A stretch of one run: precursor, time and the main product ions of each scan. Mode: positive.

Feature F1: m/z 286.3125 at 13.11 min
mass/charge  height
85.1017  100
170.1613  158
192.8768  147
240.2325  82
244.1557  47
261.8864  61
286.3105  999

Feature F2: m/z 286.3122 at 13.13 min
mass/charge  height
100.1196  58
111.0531  101
212.8727  110
235.8885  43
238.8742  58
261.9032  183
263.8910  58
284.2087  104
286.3104  999

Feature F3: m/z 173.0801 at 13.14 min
mass/charge  height
117.0715  110
130.0604  142
173.0775  999

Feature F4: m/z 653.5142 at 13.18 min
mass/charge  height
106.0759  41
121.1006  40
145.0620  53
252.2479  61
268.1417  42
289.1753  51
308.2595  173
326.2728  62
327.2228  40
330.2668  40
331.2250  48
341.2588  43
353.2118  58
373.2726  44
415.1416  41
637.5094  74
638.5355  52
650.4572  62
650.4918  98
650.5569  41
651.4977  354
653.5126  999

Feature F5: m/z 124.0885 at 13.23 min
mass/charge  height
123.0901  128
123.7884  77
124.0379  273
124.0879  999

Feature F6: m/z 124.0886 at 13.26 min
mass/charge  height
123.0930  140
124.0404  171
124.0876  999

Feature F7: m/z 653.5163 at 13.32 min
mass/charge  height
90.0519  39
124.0338  39
143.1023  39
151.1149  42
178.1629  38
203.1832  67
247.1695  55
291.1906  46
330.2444  43
346.2548  95
347.2624  53
361.2764  41
376.2811  49
433.4314  45
527.4963  42
550.4904  46
611.5127  43
616.5314  52
637.5096  84
650.4939  139
651.5008  324
653.5149  999

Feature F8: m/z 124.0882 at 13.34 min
mass/charge  height
83.0610  42
124.0887  999

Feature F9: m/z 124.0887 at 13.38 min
mass/charge  height
122.9710  32
123.0957  157
123.1203  38
123.9687  26
124.0404  237
124.0876  999

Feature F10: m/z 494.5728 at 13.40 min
mass/charge  height
104.1096  22
126.0225  10
129.0543  14
177.9895  14
189.1687  16
223.1727  18
254.2746  12
306.1222  21
321.3233  21
355.2802  10
381.8102  15
405.3777  14
426.9842  12
439.4279  14
452.2658  11
477.4083  14
478.3800  11
487.8164  8
492.4147  12
492.4454  12
492.9356  12
494.5699  999

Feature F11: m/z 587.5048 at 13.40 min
mass/charge  height
97.0662  73
123.1196  101
133.1017  275
135.1208  115
149.1031  70
164.1553  94
195.0999  75
223.1375  63
237.1893  63
268.2039  59
293.2465  70
317.2461  89
471.3918  59
543.4882  75
569.4780  58
573.5101  58
584.4314  59
584.5117  138
584.5570  66
585.3968  58
585.4904  999
587.4988  689

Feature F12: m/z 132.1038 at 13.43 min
mass/charge  height
77.1051  48
86.0967  954
87.1024  113
89.0021  48
132.1044  999

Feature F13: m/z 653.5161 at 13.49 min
mass/charge  height
163.1024  26
245.1491  22
247.1650  51
257.0641  20
262.1563  20
263.2018  29
273.0519  26
273.1883  28
276.1781  24
342.0233  21
344.2334  86
345.2531  23
346.2478  87
353.1499  26
582.4866  23
608.4838  21
619.4352  26
621.4503  46
639.6154  22
650.4762  48
651.5004  624
653.5187  999

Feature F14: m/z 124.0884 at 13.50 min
mass/charge  height
83.0608  23
124.0889  999

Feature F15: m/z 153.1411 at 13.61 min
mass/charge  height
136.0902  62
153.1422  999

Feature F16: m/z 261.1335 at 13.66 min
mass/charge  height
150.0635  83
179.1025  93
200.1407  54
261.1331  999

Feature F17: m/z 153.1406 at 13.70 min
mass/charge  height
95.0584  58
109.0786  55
133.9299  74
153.1415  999

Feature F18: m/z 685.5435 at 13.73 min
mass/charge  height
83.0599  28
101.0733  289
118.0890  23
129.0647  25
159.8329  21
185.0404  26
229.1999  24
263.1612  23
301.2939  22
358.2771  23
377.2756  38
400.3165  25
545.5065  23
573.5326  29
631.4747  23
634.6614  22
671.5118  33
677.3651  29
680.4333  24
681.5579  25
683.5212  301
685.5443  999

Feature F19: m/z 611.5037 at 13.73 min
mass/charge  height
115.0790  67
131.0905  49
171.1473  61
205.1209  48
264.1861  56
273.1888  75
293.2430  59
328.3383  57
330.2720  46
369.9536  59
370.2323  67
371.2208  76
399.3490  80
573.5337  84
590.5449  51
591.5263  67
608.4198  835
609.0652  48
609.4320  349
609.4898  776
609.5833  70
611.5046  999

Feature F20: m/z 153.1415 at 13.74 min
mass/charge  height
111.0911  51
137.0961  94
153.1414  999

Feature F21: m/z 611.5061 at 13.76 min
mass/charge  height
149.0942  32
169.0331  31
172.1118  33
249.2253  32
257.2355  39
258.1962  35
263.1653  33
302.2225  32
307.3140  36
311.3051  32
330.2609  62
355.0734  35
370.2301  46
511.3985  36
547.5142  33
573.5296  59
575.5616  38
608.4279  258
608.4651  118
609.4069  72
609.4802  299
611.5016  999

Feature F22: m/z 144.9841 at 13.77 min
mass/charge  height
121.9684  999
123.9658  169
131.9625  248
133.9624  32
144.9859  578

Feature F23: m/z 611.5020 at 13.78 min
mass/charge  height
97.1071  26
121.1047  28
229.1932  26
258.2459  28
264.1690  25
264.2743  24
281.2006  28
282.3055  38
310.3172  28
312.2494  40
330.2380  27
330.2588  33
370.2410  54
471.3689  30
499.3832  30
511.4143  34
513.0012  28
608.4205  134
608.4821  42
609.4265  54
609.4862  385
611.5051  999

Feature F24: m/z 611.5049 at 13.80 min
mass/charge  height
99.1169  18
189.0793  18
231.1434  24
263.1662  48
317.2560  19
327.3189  18
357.2506  18
370.2279  27
371.2500  27
423.4042  19
431.3533  20
471.3874  39
475.4835  20
511.4307  32
512.4200  44
573.5264  23
575.5521  27
608.4257  150
609.4233  70
609.4828  205
609.5464  17
611.5055  999

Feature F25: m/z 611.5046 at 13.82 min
mass/charge  height
85.0994  21
121.1047  19
195.1140  25
263.1657  59
264.1724  17
307.2634  18
330.2533  26
344.2432  21
467.3909  23
471.3677  32
472.3825  26
487.3651  19
511.4237  42
512.4218  27
516.3657  16
523.4446  16
572.5227  16
595.5276  18
608.4269  121
609.4877  439
609.6717  29
611.5034  999

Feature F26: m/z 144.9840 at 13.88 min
mass/charge  height
98.0078  66
104.0425  53
116.9735  46
121.9667  999
122.9728  80
123.9640  201
131.9665  122
144.9816  678

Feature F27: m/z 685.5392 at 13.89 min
mass/charge  height
83.0870  18
97.0758  15
118.0843  18
132.1078  45
175.1562  16
177.1322  18
305.1157  16
307.2661  16
311.9679  16
313.2103  22
335.7018  23
347.2661  29
348.2510  24
495.3700  20
560.4980  19
644.7339  18
665.6343  16
669.7967  20
682.5458  60
683.4650  29
683.5246  101
685.5407  999

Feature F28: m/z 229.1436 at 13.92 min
mass/charge  height
119.9824  111
128.9560  65
130.0887  144
187.1126  55
189.1147  101
190.0937  82
229.1427  999

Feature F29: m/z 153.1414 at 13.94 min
mass/charge  height
95.0595  61
100.1096  64
153.1423  999

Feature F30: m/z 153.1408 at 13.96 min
mass/charge  height
136.0497  81
153.1399  999

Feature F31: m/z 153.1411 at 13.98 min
mass/charge  height
81.0469  57
153.1412  999

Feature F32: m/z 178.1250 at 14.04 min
mass/charge  height
118.9670  108
119.0502  113
149.1059  132
178.1277  999

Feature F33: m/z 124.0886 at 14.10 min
mass/charge  height
83.0638  18
124.0888  999

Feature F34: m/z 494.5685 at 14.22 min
mass/charge  height
183.9838  20
228.2036  24
237.2254  26
253.1371  19
265.0936  27
268.8195  37
270.2963  34
381.0320  31
381.8091  26
387.9854  40
399.2628  14
421.4105  21
443.2094  16
467.9280  35
476.4841  28
492.2544  33
494.5690  999

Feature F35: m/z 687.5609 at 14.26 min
mass/charge  height
175.1355  48
215.1496  30
239.7995  46
247.8324  33
380.2601  40
417.2178  35
429.7876  39
441.6550  34
467.3087  50
629.4280  40
633.4767  49
667.4564  104
667.7946  182
668.1249  99
668.4598  53
682.5109  36
684.4879  77
685.4429  99
685.5436  350
685.7967  39
685.9761  44
687.5558  999

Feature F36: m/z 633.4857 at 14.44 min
mass/charge  height
103.9844  44
121.1029  46
241.1220  39
242.1313  37
267.1373  44
309.1888  26
324.2045  65
326.2237  44
327.2185  43
404.7008  38
565.4680  51
567.4716  34
568.4796  33
617.5545  32
629.5246  27
629.9710  30
630.4609  42
630.5229  74
631.4157  50
631.4686  64
631.5353  171
633.4866  999

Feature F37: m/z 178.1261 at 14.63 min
mass/charge  height
91.0535  46
93.0699  19
105.0441  23
119.0499  121
136.0641  18
160.0860  19
161.1115  24
178.1255  999

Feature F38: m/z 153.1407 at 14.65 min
mass/charge  height
110.0369  80
110.0723  210
111.0671  65
143.9952  49
153.1420  999

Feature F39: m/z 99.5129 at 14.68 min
mass/charge  height
78.0005  62
78.9995  95
88.0050  396
88.0878  50
88.9878  33
89.0014  38
92.9522  35
94.9430  33
96.0095  40
96.9846  43
97.0100  999
98.0071  300

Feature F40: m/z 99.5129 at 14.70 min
mass/charge  height
77.9980  118
79.9981  80
87.0052  480
88.0051  455
88.9996  176
92.9997  93
95.9451  42
96.0099  459
97.0099  999
98.0077  312

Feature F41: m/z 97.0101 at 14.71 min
mass/charge  height
87.0048  999
87.0981  61
90.9471  109
97.0101  76

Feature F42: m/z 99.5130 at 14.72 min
mass/charge  height
77.9972  50
79.0020  132
79.9976  65
83.0905  48
87.0041  898
88.0053  847
88.9126  53
89.0046  60
90.0939  53
92.9476  46
96.0104  829
97.0100  999
98.0072  230

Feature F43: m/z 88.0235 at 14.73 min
mass/charge  height
77.9981  999
84.0165  250
86.0064  771

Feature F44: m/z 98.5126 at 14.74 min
mass/charge  height
77.9979  266
82.0643  141
87.0043  999
88.0032  411
88.0222  111
90.9450  100
96.0090  788
96.9889  81
97.0100  947

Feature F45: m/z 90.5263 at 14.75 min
mass/charge  height
78.0001  167
78.9980  71
79.0214  78
86.0176  53
87.0044  999
88.0051  225
88.0233  504
89.0033  176

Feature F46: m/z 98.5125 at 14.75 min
mass/charge  height
74.9344  139
78.0002  62
87.0048  999
88.0045  79
88.1242  84
95.0155  92
96.0108  682
97.0106  367

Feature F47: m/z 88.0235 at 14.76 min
mass/charge  height
74.9355  240
78.0009  999
84.0139  847
86.0071  455
86.0247  392

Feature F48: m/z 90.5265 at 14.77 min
mass/charge  height
79.0184  227
82.0185  148
82.9987  79
87.0045  999
88.0056  384
88.0239  996
89.0142  95

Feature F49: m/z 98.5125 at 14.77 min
mass/charge  height
85.1028  190
86.0054  144
86.9786  224
87.0048  936
88.0041  287
89.0025  172
96.0107  999
97.0111  488

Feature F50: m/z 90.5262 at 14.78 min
mass/charge  height
83.9986  174
87.0033  932
88.0040  999
88.0215  656

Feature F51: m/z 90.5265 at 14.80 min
mass/charge  height
77.9988  74
79.0166  157
87.0044  999
88.0189  133
89.0014  74

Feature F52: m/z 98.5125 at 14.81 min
mass/charge  height
74.9353  79
86.9265  50
87.0047  999
87.0814  139
87.1220  41
88.0048  117
88.0165  104
88.9509  76
93.0210  145
95.9906  69
96.0107  885

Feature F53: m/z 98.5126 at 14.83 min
mass/charge  height
74.9519  36
77.9973  31
84.9957  43
87.0049  999
89.0116  41
90.9492  126
95.0124  89
96.0096  696
97.0056  81

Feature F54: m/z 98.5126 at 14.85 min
mass/charge  height
78.0002  107
86.0062  92
87.0041  999
88.0065  41
88.9540  33
89.0122  45
90.0025  30
90.9463  52
95.0112  63
95.8783  33
96.0098  847
97.0091  147

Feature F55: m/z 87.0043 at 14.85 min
mass/charge  height
84.0146  999
87.0036  508

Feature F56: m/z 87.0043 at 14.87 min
mass/charge  height
75.5060  786
84.0135  999

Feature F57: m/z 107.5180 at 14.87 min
mass/charge  height
84.0136  130
86.0073  450
87.0041  109
88.9529  93
93.0203  999
95.0118  372
99.0145  121
99.9465  59
102.0275  81
104.0088  109
104.9583  105
105.0305  202

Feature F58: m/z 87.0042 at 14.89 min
mass/charge  height
75.0079  999
78.9978  939
87.0035  696

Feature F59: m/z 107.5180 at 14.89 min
mass/charge  height
77.0014  100
84.0144  260
86.0061  456
90.9262  54
93.0206  999
94.9805  121
95.0117  528
99.0069  121
99.0658  42
101.0090  97
104.0168  157

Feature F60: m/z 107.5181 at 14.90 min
mass/charge  height
76.9995  148
77.9987  143
81.9978  175
84.0157  699
86.0059  999
87.0062  340
88.0237  134
92.9975  134
93.0182  941
93.0568  49
94.0222  54
95.0122  896
96.0100  139
97.0285  139
98.0069  67
102.0277  242
104.0179  193
105.0288  139

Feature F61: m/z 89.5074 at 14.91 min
mass/charge  height
77.9990  83
86.0076  56
87.0045  999

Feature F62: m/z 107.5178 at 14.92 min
mass/charge  height
77.9998  93
84.0131  158
86.0053  382
93.0209  999
95.0131  593
105.0303  131

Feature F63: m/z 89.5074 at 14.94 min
mass/charge  height
77.9982  62
86.0072  74
87.0041  999

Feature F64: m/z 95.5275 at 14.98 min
mass/charge  height
86.0059  156
87.0052  999
93.0211  225

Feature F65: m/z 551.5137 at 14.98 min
mass/charge  height
74.9348  95
113.9657  75
115.9615  58
133.9713  151
164.9835  70
293.8427  61
380.2462  80
444.1312  61
508.1298  61
526.0016  85
526.9943  999
527.4952  500
527.9966  164
536.5081  60
537.0121  113
537.5049  68
538.5038  544
539.0070  169
539.5124  194
541.0186  68
543.0805  60
549.5222  88

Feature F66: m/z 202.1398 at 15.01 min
mass/charge  height
116.9703  128
118.9447  439
124.9687  95
127.0589  125
128.9518  300
132.9682  230
135.9286  128
135.9485  179
140.9975  105
146.9598  98
151.9940  108
154.9636  135
158.9648  985
159.9475  263
159.9746  192
175.1552  122
176.9748  712
177.9586  999
178.1098  128
178.9786  213
187.1198  138
195.9694  560

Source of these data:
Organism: Mus musculus
Instrument: maXis
Preparation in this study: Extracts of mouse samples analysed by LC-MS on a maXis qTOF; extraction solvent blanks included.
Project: Steatohepatitis progresses to cancer via immunosuppression of HCC
Keywords: HCC, NAFLD, NASH
